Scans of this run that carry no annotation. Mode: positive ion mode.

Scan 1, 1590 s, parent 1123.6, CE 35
1065.6	100
1066.6	67
1105.6	23
1067.7	18
1106.6	14
994.6	7
1107.7	5
995.6	4
1037.6	4
1095.6	4
1038.7	3
863.5	2
1096.6	2
1061.7	2
996.6	2
898.6	2
1062.6	1
1097.6	1
864.5	1

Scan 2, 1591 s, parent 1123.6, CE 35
1065.7	100
1066.6	57
1105.6	23
1106.6	14
1067.7	14
994.6	6
1107.6	5
1037.6	4
995.6	4
1095.7	3
863.5	2
1096.7	2
1038.7	2
898.6	2
864.5	1
948.6	1
899.5	1
996.5	1

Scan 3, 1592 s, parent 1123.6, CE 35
1065.6	100
1066.6	60
1105.6	23
1106.6	16
1067.7	12
994.5	6
995.5	5
1107.8	5
1037.6	4
1095.7	4
1038.7	2
1096.7	2
898.5	2
863.6	2
1061.7	1
810.7	1
948.5	1
996.6	1

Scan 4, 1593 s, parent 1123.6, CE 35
1065.6	100
1066.6	59
1105.6	21
1067.6	18
1106.7	16
994.6	7
1107.8	5
995.6	4
1095.6	3
1037.7	3
863.6	2
1096.6	2
1038.6	2
898.5	2
864.6	2
996.7	1
1061.6	1
1039.7	1
948.5	1
1062.7	1
899.6	1

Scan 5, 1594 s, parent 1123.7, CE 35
1065.6	100
1066.7	63
1105.7	26
1067.7	21
1106.7	15
994.6	8
1107.7	5
995.6	5
1095.7	4
1037.6	4
1038.6	2
898.6	2
863.4	2
1096.9	2
948.6	2
996.7	2
1062.6	1
864.3	1
899.7	1
1021.7	1

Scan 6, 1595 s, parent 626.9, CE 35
465.0	100
303.1	25
466.1	1

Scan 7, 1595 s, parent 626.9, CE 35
465.0	100
303.1	23
466.1	2

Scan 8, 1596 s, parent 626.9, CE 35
465.0	100
303.1	27
466.1	3
304.1	1

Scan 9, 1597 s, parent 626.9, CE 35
465.0	100
303.1	25
466.0	3
345.2	1

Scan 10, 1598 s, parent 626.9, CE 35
465.0	100
303.1	25
466.1	2

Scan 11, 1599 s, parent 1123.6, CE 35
1065.6	100
1066.6	59
1105.7	25
1067.7	20
1106.8	16
994.5	6
995.6	4
1107.9	4
1037.7	3
1095.6	3
1096.7	2
1038.7	2
863.4	2
898.6	1
948.6	1
996.6	1
810.7	1
1097.9	1
1039.6	1

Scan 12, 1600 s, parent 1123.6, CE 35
1065.6	100
1066.6	58
1105.7	25
1067.7	20
1106.6	13
994.7	6
995.6	5
1107.6	4
1095.6	4
1037.6	4
1038.7	3
863.5	2
1096.5	2
899.7	1
864.5	1
1061.6	1
767.3	1
881.6	1
810.6	1

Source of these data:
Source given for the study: Lotus japonicus
Instrument: LTQ-FT (Thermo Fisher Scientific)
This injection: tissue: flower; ecotype: B-129; organism: Lotus japonicus
Project: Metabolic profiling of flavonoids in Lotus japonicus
